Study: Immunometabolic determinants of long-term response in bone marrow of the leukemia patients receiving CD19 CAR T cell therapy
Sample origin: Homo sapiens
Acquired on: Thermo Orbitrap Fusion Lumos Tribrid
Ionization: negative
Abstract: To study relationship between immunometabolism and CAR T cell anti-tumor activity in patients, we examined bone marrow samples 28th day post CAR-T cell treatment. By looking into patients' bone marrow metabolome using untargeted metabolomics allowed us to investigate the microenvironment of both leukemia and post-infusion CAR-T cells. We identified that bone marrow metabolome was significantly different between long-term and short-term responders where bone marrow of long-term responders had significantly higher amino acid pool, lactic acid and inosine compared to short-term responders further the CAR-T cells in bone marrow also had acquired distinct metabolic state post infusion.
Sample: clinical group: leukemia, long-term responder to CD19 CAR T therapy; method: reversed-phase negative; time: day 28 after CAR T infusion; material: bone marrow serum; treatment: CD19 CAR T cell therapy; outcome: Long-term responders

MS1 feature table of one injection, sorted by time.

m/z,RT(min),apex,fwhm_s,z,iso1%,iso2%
205.8398,4.74,4.2e5,88,-,-,-
217.8656,4.84,2.4e5,89,-,-,-
121.0445,4.85,3.0e5,9,-,-,-
168.9463,4.91,1.8e5,95,-,-,-
188.9077,4.94,6.4e5,91,-,-,-
207.8368,4.94,4.1e5,87,-,-,-
199.8050,4.94,1.9e5,58,-,-,-
197.8082,5.05,4.1e5,85,-,-,-
196.9413,5.11,1.1e6,95,-,-,-
197.9404,5.11,9.9e5,95,-,-,-
199.9364,5.11,6.2e5,95,-,-,-
202.9133,5.11,4.9e5,92,-,-,-
278.8742,5.11,4.4e5,90,-,-,-
315.8642,5.11,3.9e5,92,-,-,-
154.9466,5.11,3.6e5,95,-,-,-
196.9573,5.11,2.6e5,92,-,-,-
190.9047,5.11,2.4e5,92,-,-,-
169.9454,5.11,1.7e5,95,-,-,-
114.9517,5.12,9.7e5,135,-,-,-
248.9189,5.12,7.9e5,92,-,-,-
200.9332,5.12,7.2e5,95,1,4,-
142.9466,5.12,5.8e5,95,-,-,-
144.9424,5.12,3.3e5,95,-,-,-
171.9413,5.12,2.6e5,95,-,-,-
328.8947,5.12,2.4e5,92,-,-,-
116.9473,5.12,2.4e5,258,-,-,-
125.8732,5.12,1.9e5,91,-,-,-
160.9128,5.12,1.6e5,93,-,-,-
352.8748,5.12,2.7e5,90,-,-,-
220.9240,5.12,1.9e5,92,-,-,-
266.9238,5.13,1.9e5,94,-,-,-
344.8670,5.13,1.8e5,92,-,-,-
121.0445,5.14,3.3e5,6,-,-,-
293.1146,5.18,4.8e5,3,1,15,-
121.0444,5.21,3.3e5,3,-,-,-
769.7868,5.22,1.9e5,2,2,75,-
611.1379,5.29,2.1e5,3,-,-,-
309.1096,5.30,1.2e6,3,1,14,-
331.0915,5.30,1.8e5,3,-,-,-
131.0350,5.34,2.9e5,6,-,-,-
121.0445,5.35,3.4e5,22,-,-,-
343.0676,5.42,1.9e5,3,-,-,-
117.0558,5.43,3.9e5,4,-,-,-
224.0545,5.44,9.5e5,3,1,7,-
263.9997,5.44,3.9e5,3,-,-,-
224.9888,5.44,2.3e5,3,-,-,-
310.0056,5.44,2.3e5,3,-,-,-
102.0562,5.44,2.1e5,3,-,-,-
203.0757,5.44,2.0e5,3,-,-,-
300.9897,5.44,1.8e5,3,-,-,-
170.8334,5.46,2.0e5,91,-,-,-
398.1686,5.48,5.1e5,2,1,17,-
194.0461,5.49,3.8e5,3,-,-,-
188.0930,5.51,3.6e5,3,-,-,-
627.2389,5.54,8.3e5,2,1,32,-
361.1255,5.54,2.4e5,3,-,-,-
242.1487,5.56,2.5e5,3,-,-,-
382.1006,5.57,4.5e5,3,-,-,-
256.9553,5.57,3.4e5,92,-,-,-
310.1160,5.58,2.2e5,2,-,-,-
221.8426,5.58,2.2e5,88,-,-,-
219.8456,5.59,3.3e5,89,-,-,-
229.8744,5.60,2.2e5,91,-,-,-
239.9032,5.61,4.2e5,93,-,-,-
255.8223,5.61,3.4e5,89,-,-,-
274.0027,5.61,3.4e5,5,1,12,-
257.8193,5.61,3.3e5,89,-,-,-
164.8362,5.61,1.8e5,90,-,-,-
160.8422,5.62,6.2e5,91,-,-,-
162.8392,5.62,5.9e5,91,-,-,-
215.8686,5.62,3.7e5,89,-,-,-
693.8013,5.70,2.3e5,2,2,73,-
218.9969,5.70,2.3e5,4,-,-,-
756.2812,5.71,8.4e5,2,-,-,-
224.9885,5.72,7.3e5,3,-,-,-
185.0432,5.72,6.6e5,3,1,6,-
298.9890,5.72,3.0e5,3,-,-,-
261.9781,5.72,2.3e5,3,-,-,-
247.0137,5.72,2.2e5,3,-,-,-
186.0772,5.72,1.7e5,3,-,-,-
175.0144,5.72,1.6e5,3,-,-,-
195.0524,5.74,7.8e5,2,-,-,-
303.0723,5.75,2.8e5,3,-,-,-
116.0504,5.76,9.9e5,2,-,-,-
121.0444,5.76,3.6e5,24,-,-,-
334.0063,5.76,1.7e5,3,-,-,-
603.6781,5.77,1.1e6,2,2,85,-
614.6688,5.77,1.0e6,2,2,64,-
599.1700,5.77,1.0e6,2,2,78,-
261.0410,5.77,9.0e5,3,1,11,28
655.2269,5.77,7.6e5,2,1,47,-
489.6432,5.77,7.0e5,2,2,34,-
665.1820,5.77,7.0e5,2,-,-,-
142.0662,5.77,6.6e5,2,-,-,-
501.1348,5.77,6.6e5,2,-,-,-
104.7057,5.77,6.4e5,2,-,-,-
497.6275,5.77,6.0e5,2,2,41,-
333.0406,5.77,5.6e5,3,1,15,-
491.1250,5.77,5.6e5,2,1,23,-
497.1242,5.77,5.5e5,2,1,44,-
